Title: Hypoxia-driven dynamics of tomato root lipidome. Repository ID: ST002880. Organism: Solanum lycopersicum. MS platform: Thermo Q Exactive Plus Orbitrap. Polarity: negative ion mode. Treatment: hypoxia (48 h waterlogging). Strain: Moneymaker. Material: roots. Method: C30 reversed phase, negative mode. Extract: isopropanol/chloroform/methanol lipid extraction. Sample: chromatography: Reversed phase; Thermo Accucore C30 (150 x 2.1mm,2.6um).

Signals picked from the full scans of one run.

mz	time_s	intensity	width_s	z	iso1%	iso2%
112.9449	1234	1.9e5	10	-	-	-
160.8915	1234	6.9e4	30	-	-	-
187.8879	1234	6.8e4	28	-	-	-
160.9343	1235	6.0e4	18	-	-	-
149.9357	1236	3.5e5	46	-	-	-
113.0229	1236	2.3e5	9	-	-	-
117.9176	1236	2.3e5	27	-	-	-
334.8545	1236	6.3e4	16	-	-	-
158.9674	1236	6.1e4	27	-	-	-
227.9813	1236	6.0e4	15	-	-	-
115.9149	1236	5.6e4	18	-	-	-
160.9727	1237	2.4e5	21	-	-	-
912.6698	1237	2.2e5	9	1	65	25
162.8923	1237	9.1e4	31	-	-	-
884.6384	1237	8.4e4	9	-	-	-
118.9351	1237	7.0e4	30	-	-	-
184.8889	1237	6.0e4	27	-	-	-
840.6024	1242	4.2e5	12	1	65	22
680.6176	1242	8.9e4	9	1	54	-
743.6157	1242	6.9e4	8	1	47	-
727.6288	1243	4.0e5	11	1	25	6
796.6192	1243	9.7e4	12	1	20	-
113.0221	1245	1.4e5	3	-	-	-
112.9800	1246	1.8e5	6	-	-	-
112.9452	1246	1.8e5	7	-	-	-
900.6698	1248	4.8e5	10	1	59	-
112.9802	1248	1.9e5	5	-	-	-
113.0238	1248	1.5e5	1	-	-	-
158.9897	1248	1.1e5	11	-	-	-
113.0228	1249	1.9e5	4	-	-	-
902.6761	1250	8.9e4	10	1	21	-
112.9802	1250	1.7e5	5	-	-	-
112.9807	1250	1.0e5	3	-	-	-
112.9454	1251	1.6e5	9	-	-	-
113.0224	1252	1.7e5	2	-	-	-
112.9443	1252	1.1e5	2	-	-	-
146.9221	1252	1.0e5	10	-	-	-
884.6853	1253	1.1e5	9	-	-	-
146.9222	1254	1.2e5	7	-	-	-
854.6277	1254	6.9e4	7	-	-	-
885.6874	1254	6.5e4	8	-	-	-
116.9195	1255	3.1e5	3	-	-	-
113.0226	1255	1.5e5	4	-	-	-
843.6355	1258	1.1e5	8	1	53	-
127.0386	1258	5.8e4	4	-	-	-
855.6351	1260	2.2e5	8	1	56	16
158.9896	1262	8.5e4	8	-	-	-
812.6170	1263	2.7e5	9	1	50	13
113.0231	1263	2.1e5	6	-	-	-
698.6303	1263	8.5e4	8	1	58	-
113.9248	1264	2.2e5	8	-	-	-
112.9447	1264	1.6e5	4	-	-	-
127.0386	1264	6.4e4	7	-	-	-
117.9349	1265	4.3e5	9	-	-	-
133.9223	1265	2.4e5	14	-	-	-
112.9800	1265	1.7e5	12	-	-	-
113.0235	1266	2.0e5	5	-	-	-
146.9222	1266	9.9e4	21	-	-	-
136.8903	1267	8.4e4	17	-	-	-
134.8933	1268	2.4e5	14	-	-	-
162.8923	1268	9.5e4	18	-	-	-
134.9205	1268	6.8e4	14	-	-	-
710.6305	1269	1.3e5	8	1	48	-
197.9624	1269	1.0e5	18	-	-	-
127.0386	1269	6.2e4	5	-	-	-
156.8937	1269	5.8e4	16	-	-	-
569.4937	1269	5.4e4	9	1	44	-
112.9452	1269	1.9e5	15	-	-	-
100.9245	1269	1.5e5	13	-	-	-
778.6175	1269	1.3e5	7	1	47	15
294.9501	1269	1.0e5	19	-	-	-
184.8889	1269	5.5e4	17	-	-	-
112.9801	1270	1.9e5	13	-	-	-
685.5030	1270	7.0e4	9	1	52	-
113.0222	1270	1.8e5	3	-	-	-
190.8875	1270	7.9e4	15	-	-	-
160.8915	1270	6.0e4	18	-	-	-
573.5159	1270	2.3e5	11	-	-	-
224.8797	1270	1.0e5	18	-	-	-
222.8776	1272	2.5e5	17	-	-	-
112.9461	1272	1.6e5	4	-	-	-
113.0238	1272	1.5e5	5	-	-	-
336.8556	1272	8.3e4	13	-	-	-
290.8656	1272	5.8e4	21	-	-	-
117.9349	1272	4.6e5	16	-	-	-
219.8780	1272	1.7e5	17	-	-	-
218.8773	1272	1.0e5	15	-	-	-
210.9158	1272	9.1e4	19	-	-	-
200.8581	1273	9.6e4	17	-	-	-
258.9006	1273	2.8e5	16	-	-	-
220.8769	1273	1.7e5	17	-	-	-
145.9255	1273	5.9e4	18	-	-	-
113.9248	1274	3.3e5	8	-	-	-
248.9602	1274	2.5e5	20	-	-	-
118.9228	1274	2.1e5	17	-	-	-
117.9176	1274	2.1e5	18	-	-	-
114.9326	1274	2.0e5	21	-	-	-
216.8790	1274	1.6e5	18	-	-	-
271.0159	1274	1.5e5	17	-	-	-
221.8782	1274	1.2e5	16	-	-	-
134.9204	1274	8.3e4	6	-	-	-
159.8928	1274	6.8e4	17	-	-	-
259.9005	1274	5.8e4	16	-	-	-
635.5408	1274	5.7e4	10	1	59	-
809.6318	1276	5.6e4	8	1	32	-
113.0224	1277	2.0e5	6	-	-	-
888.6698	1277	1.7e5	9	1	59	22
854.6181	1277	8.0e4	11	-	-	-
988.7368	1277	5.9e4	7	-	-	-
112.9802	1277	1.9e5	6	-	-	-
127.0386	1277	6.0e4	7	-	-	-
112.9804	1279	1.6e5	5	-	-	-
112.9460	1280	1.4e5	5	-	-	-
158.9897	1281	8.3e4	3	-	-	-
112.9449	1283	1.4e5	5	-	-	-
158.9896	1283	7.0e4	3	1	10	-
843.6354	1284	3.6e5	10	1	58	19
976.7370	1284	1.1e5	10	1	61	22
740.6411	1285	1.2e5	16	1	48	16
116.9195	1285	3.1e5	2	-	-	-
112.9801	1286	1.6e5	10	-	-	-
113.0228	1287	1.9e5	4	-	-	-
808.6282	1288	1.0e5	8	-	-	-
698.6305	1288	7.7e4	9	1	46	13
117.9349	1288	4.4e5	5	-	-	-
113.9248	1289	2.7e5	9	-	-	-
134.8933	1291	3.2e5	5	-	-	-
112.9457	1291	1.8e5	17	-	-	-
259.9005	1291	6.4e4	23	-	-	-
112.9800	1291	1.9e5	7	-	-	-
117.9236	1293	5.6e4	24	-	-	-
134.8933	1293	3.4e5	18	-	-	-
160.9172	1293	2.2e5	22	-	-	-
200.8580	1293	9.9e4	23	-	-	-
158.9896	1293	9.7e4	18	-	-	-
113.9248	1294	3.3e5	4	-	-	-
916.7093	1294	1.2e5	15	-	-	-
136.8903	1294	1.1e5	21	-	-	-
149.9357	1295	3.8e5	41	1	4	-
118.9228	1295	3.0e5	10	-	-	-
133.9222	1295	2.8e5	14	1	11	-
112.9803	1295	1.7e5	15	-	-	-
727.6207	1295	1.1e5	8	1	39	-
134.9205	1295	8.6e4	17	-	-	-
665.6268	1295	5.5e4	7	-	-	-
810.5555	1296	1.0e5	7	1	54	-
146.9210	1296	1.2e5	29	-	-	-
664.6232	1296	8.5e4	8	-	-	-
917.7126	1297	7.7e4	15	-	-	-
146.9264	1297	7.7e4	22	-	-	-
131.9143	1297	1.5e5	23	-	-	-
118.9351	1297	7.3e4	24	-	-	-
113.9248	1298	3.3e5	4	-	-	-
117.9176	1298	2.1e5	26	-	-	-
899.6574	1298	7.1e4	8	-	-	-
158.9813	1299	5.5e4	5	-	-	-
127.0387	1300	5.8e4	9	-	-	-
113.9248	1301	2.6e5	4	-	-	-
113.0230	1301	1.8e5	6	-	-	-
898.6540	1301	1.3e5	8	-	-	-
869.6511	1302	8.8e4	11	1	60	21
728.6423	1302	6.6e4	8	1	49	-
881.6510	1302	2.1e5	10	1	70	24
227.9813	1302	5.9e4	18	-	-	-
113.9248	1304	2.5e5	3	-	-	-
677.5512	1304	6.9e4	9	1	54	-
113.9875	1305	4.7e5	4	-	-	-
113.0229	1306	2.1e5	11	-	-	-
213.9100	1306	1.5e5	26	-	-	-
112.9443	1306	1.4e5	11	-	-	-
113.9248	1307	2.8e5	8	-	-	-
258.9006	1307	2.8e5	23	-	-	-
114.9326	1307	2.1e5	7	-	-	-
294.9501	1307	8.2e4	10	1	23	-
336.8554	1307	7.1e4	11	-	-	-
112.9802	1308	1.8e5	15	-	-	-
210.9157	1308	8.8e4	24	-	-	-
884.6376	1308	6.9e4	16	-	-	-
134.9205	1308	6.9e4	8	-	-	-
160.8915	1309	6.5e4	9	-	-	-
854.6183	1309	6.5e4	8	1	68	18
740.6410	1310	9.0e4	8	1	53	17
158.9897	1310	1.1e5	25	-	-	-
113.0218	1310	8.5e4	4	-	-	-
800.6174	1312	2.9e5	8	1	50	13
808.6283	1312	1.2e5	8	1	51	16
112.9804	1313	1.9e5	14	-	-	-
112.9454	1313	1.8e5	9	-	-	-
114.9884	1313	1.3e5	81	-	-	-
239.0593	1313	5.6e4	9	-	-	-
127.0386	1314	6.3e4	3	-	-	-
248.9601	1314	2.8e5	21	-	-	-
112.9465	1315	1.2e5	3	-	-	-
146.9222	1315	1.0e5	28	-	-	-
112.9461	1317	1.6e5	5	-	-	-
180.9722	1318	7.4e4	38	-	-	-
112.9454	1319	1.8e5	14	-	-	-
112.9802	1321	1.9e5	14	-	-	-
127.0387	1324	6.0e4	15	-	-	-
113.0228	1324	2.2e5	15	-	-	-
826.6324	1324	6.7e4	12	1	54	21
900.7147	1325	5.8e4	8	-	-	-
112.9803	1326	1.7e5	4	-	-	-
895.6668	1327	6.9e4	8	1	67	28
585.5251	1328	4.0e5	12	1	43	11
694.6356	1329	2.6e5	7	1	53	14
112.9802	1329	2.0e5	6	-	-	-
176.9123	1329	7.6e4	7	-	-	-
762.6229	1329	5.6e4	7	1	58	-
162.8923	1330	9.7e4	21	-	-	-
294.9502	1330	9.5e4	11	-	-	-
197.9624	1330	8.7e4	22	-	-	-
190.8875	1330	8.5e4	12	-	-	-
187.8879	1330	6.7e4	21	-	-	-
808.6127	1330	6.2e4	8	1	57	-
113.9248	1331	3.3e5	11	-	-	-
222.8776	1331	2.8e5	32	-	-	-
101.9322	1331	2.3e5	17	-	-	-
114.9326	1331	2.1e5	4	-	-	-
216.8790	1331	1.7e5	24	-	-	-
113.0237	1331	1.7e5	5	-	-	-
121.0281	1331	1.5e5	546	-	-	-
221.8782	1331	1.2e5	21	-	-	-
210.9157	1331	1.1e5	13	-	-	-
188.8870	1331	5.9e4	20	-	-	-
112.9807	1332	1.5e5	4	-	-	-
258.9006	1333	3.4e5	13	-	-	-
336.8554	1333	8.2e4	16	-	-	-
118.9351	1333	7.6e4	19	-	-	-
334.8546	1333	6.3e4	10	-	-	-
142.9277	1333	3.2e5	17	-	-	-
134.8933	1333	3.0e5	15	-	-	-
118.9228	1333	2.7e5	11	-	-	-
160.9172	1333	2.1e5	17	-	-	-
220.8769	1333	1.9e5	21	-	-	-
213.9101	1333	1.9e5	18	1	15	-
112.9803	1333	1.8e5	8	-	-	-
219.8780	1333	1.8e5	50	-	-	-
130.9277	1333	1.4e5	17	-	-	-
224.8797	1333	1.4e5	21	-	-	-
200.8581	1333	1.3e5	9	-	-	-
160.9781	1333	1.0e5	19	-	-	-
136.8903	1333	1.0e5	13	-	-	-
134.9205	1333	7.8e4	7	-	-	-
159.8927	1333	7.2e4	21	-	-	-
184.8889	1333	5.9e4	21	-	-	-
668.6197	1333	5.5e4	7	1	56	-
149.9357	1334	3.6e5	27	-	-	-
133.9223	1334	3.3e5	17	-	-	-
838.6297	1334	3.0e5	6	1	56	16
160.9727	1334	2.6e5	19	1	5	-
792.6333	1334	2.0e5	5	1	40	13
131.9143	1334	2.0e5	16	-	-	-
271.0159	1334	1.5e5	12	-	-	-
218.8773	1334	1.1e5	21	-	-	-
261.9140	1334	1.0e5	22	-	-	-
259.9004	1334	7.6e4	10	-	-	-
333.8558	1334	7.4e4	11	-	-	-
101.9226	1334	5.8e4	17	-	-	-
290.8655	1334	5.5e4	37	-	-	-
724.6460	1335	4.1e5	5	1	41	13
228.9053	1335	1.3e5	27	-	-	-
112.9457	1336	1.7e5	10	-	-	-
113.0236	1343	7.2e4	4	-	-	-
115.9192	1345	4.7e5	2	-	-	-
113.0226	1345	8.1e4	2	-	-	-
112.9802	1347	7.9e4	10	-	-	-
149.9357	1348	2.8e5	3	-	-	-
883.6666	1348	2.6e5	13	1	63	21
112.9460	1348	7.6e4	4	-	-	-
975.5627	1348	6.1e4	9	-	-	-
112.9448	1352	9.5e4	4	-	-	-
637.5564	1353	1.5e5	11	1	50	13
116.9194	1354	2.8e5	4	-	-	-
712.6461	1355	2.2e5	8	1	51	13
133.9222	1356	1.5e5	5	-	-	-
113.0237	1356	1.3e5	6	-	-	-
780.6335	1357	7.5e4	8	1	54	17
157.0495	1359	7.3e4	149	-	-	-
158.9896	1359	9.8e4	27	-	-	-
585.5250	1359	8.6e4	24	-	-	-
113.9248	1360	3.2e5	6	-	-	-
113.0228	1361	2.1e5	3	-	-	-
571.5093	1361	7.6e4	27	-	-	-
113.9248	1362	3.7e5	9	-	-	-
133.9223	1362	3.4e5	12	-	-	-
838.6230	1362	2.3e5	8	-	-	-
158.9814	1362	6.4e4	4	-	-	-
792.6334	1363	3.0e5	9	1	51	15
112.9446	1363	1.6e5	4	-	-	-
115.9235	1363	5.7e4	15	-	-	-
127.0386	1363	5.5e4	16	-	-	-
112.9874	1364	1.5e5	32	-	-	-
839.6258	1364	1.1e5	9	1	48	-
871.6665	1364	1.0e5	9	1	60	22
677.5511	1364	5.6e4	8	1	43	-
434.3719	1365	9.8e4	26	-	-	-
657.5827	1365	8.3e4	7	-	-	-
159.0389	1365	5.6e4	15	-	-	-
113.0229	1366	2.0e5	7	-	-	-
112.9800	1367	1.8e5	21	-	-	-
158.9673	1367	6.0e4	14	-	-	-
433.3684	1368	3.0e5	29	-	-	-
160.9172	1368	2.4e5	24	-	-	-
101.9226	1368	5.9e4	24	-	-	-
159.8928	1369	6.3e4	25	-	-	-
845.6507	1370	8.8e4	9	1	57	-
131.9143	1370	1.5e5	25	1	13	-
149.9357	1371	4.1e5	35	-	-	-
134.8933	1371	4.1e5	15	-	-	-
113.9248	1371	4.0e5	3	-	-	-
222.8776	1371	3.7e5	22	-	-	-
133.9223	1371	3.5e5	11	1	9	-
189.9202	1371	3.3e5	26	-	-	-
112.9445	1371	1.7e5	7	-	-	-
138.0184	1371	1.6e5	79	1	7	-
130.9276	1371	1.5e5	25	-	-	-
224.8797	1371	1.4e5	24	-	-	-
145.9300	1371	1.3e5	25	-	-	-
210.9157	1371	1.3e5	23	-	-	-
197.9624	1371	1.1e5	21	-	-	-
128.9582	1371	8.4e4	68	-	-	-
160.8915	1371	7.2e4	21	-	-	-
102.9304	1371	6.0e4	23	-	-	-
184.8889	1371	5.9e4	22	-	-	-
258.9006	1372	4.8e5	21	-	-	-
156.9799	1372	4.8e5	26	-	-	-
142.9277	1372	3.5e5	23	-	-	-
220.8769	1372	2.5e5	21	-	-	-
101.9322	1372	2.4e5	23	1	8	-
219.8780	1372	2.2e5	23	-	-	-
216.8790	1372	2.0e5	22	-	-	-
200.8581	1372	1.6e5	20	-	-	-
294.9501	1372	1.2e5	24	1	17	-
336.8554	1372	1.1e5	19	1	18	-
162.8923	1372	9.7e4	23	-	-	-
134.9205	1372	9.1e4	21	-	-	-
334.8545	1372	8.7e4	19	-	-	-
333.8557	1372	7.8e4	20	-	-	-
330.8567	1372	6.3e4	19	-	-	-
256.9061	1372	6.1e4	19	-	-	-
317.0057	1372	6.0e4	24	1	19	-
213.9100	1372	2.2e5	24	-	-	-
112.9802	1372	1.9e5	6	-	-	-
136.8903	1372	1.3e5	21	-	-	-
190.8874	1372	9.8e4	24	-	-	-
290.8656	1372	7.1e4	17	-	-	-
114.9326	1373	2.5e5	25	-	-	-
214.9086	1373	8.3e4	18	-	-	-
188.8870	1373	6.5e4	23	-	-	-
288.8647	1373	5.5e4	25	-	-	-
113.9248	1373	3.5e5	8	-	-	-
113.0223	1373	1.6e5	2	-	-	-
112.9894	1374	8.7e4	30	-	-	-
134.8933	1374	3.3e5	7	-	-	-
221.8782	1374	1.3e5	22	-	-	-
259.9005	1374	1.2e5	21	-	-	-
236.9298	1374	6.0e4	24	-	-	-
113.0230	1375	2.1e5	3	-	-	-
218.8773	1375	1.2e5	24	-	-	-
814.6332	1375	6.7e4	8	1	56	-
248.9601	1376	3.1e5	26	1	7	-
280.8981	1376	7.8e4	13	-	-	-
187.8879	1376	7.2e4	22	-	-	-
156.8937	1376	6.5e4	24	-	-	-
112.9799	1377	2.0e5	4	-	-	-
754.6566	1377	1.9e5	7	1	52	15
112.9456	1377	1.8e5	9	-	-	-
271.0159	1377	1.7e5	25	-	-	-
822.6441	1377	1.2e5	7	1	52	15
118.9351	1377	9.9e4	22	-	-	-
180.9722	1377	7.3e4	26	-	-	-
171.0653	1377	7.2e4	1229	-	-	-
868.6340	1377	9.7e4	7	1	44	21
158.9896	1377	8.9e4	6	-	-	-
127.0386	1377	5.6e4	11	-	-	-
928.7011	1378	1.5e5	9	1	59	20
112.9803	1379	1.9e5	9	-	-	-
679.5670	1379	1.3e5	7	1	60	16
227.9813	1379	8.9e4	24	-	-	-
599.5407	1381	1.9e5	9	1	48	11
113.0218	1381	6.9e4	3	-	-	-
147.9200	1382	6.8e4	8	-	-	-
112.9458	1382	1.2e5	2	-	-	-
113.0239	1382	8.5e4	1	-	-	-
158.9897	1383	5.6e4	7	-	-	-
100.9321	1386	1.6e5	3	-	-	-
860.6607	1388	5.5e4	8	-	-	-
146.9222	1389	1.5e5	34	-	-	-
840.6470	1389	7.4e4	15	1	53	-
846.6544	1390	3.2e5	10	1	32	-
983.7317	1391	6.8e4	9	1	63	23
112.9800	1393	1.3e5	6	-	-	-
112.9446	1393	1.1e5	3	-	-	-
133.9222	1394	1.2e5	4	-	-	-
113.9248	1395	1.7e5	4	-	-	-
726.6616	1396	1.1e5	7	1	55	21
853.6507	1397	6.9e4	10	1	39	-
112.9785	1398	6.7e4	12	-	-	-
852.6475	1399	1.3e5	10	-	-	-
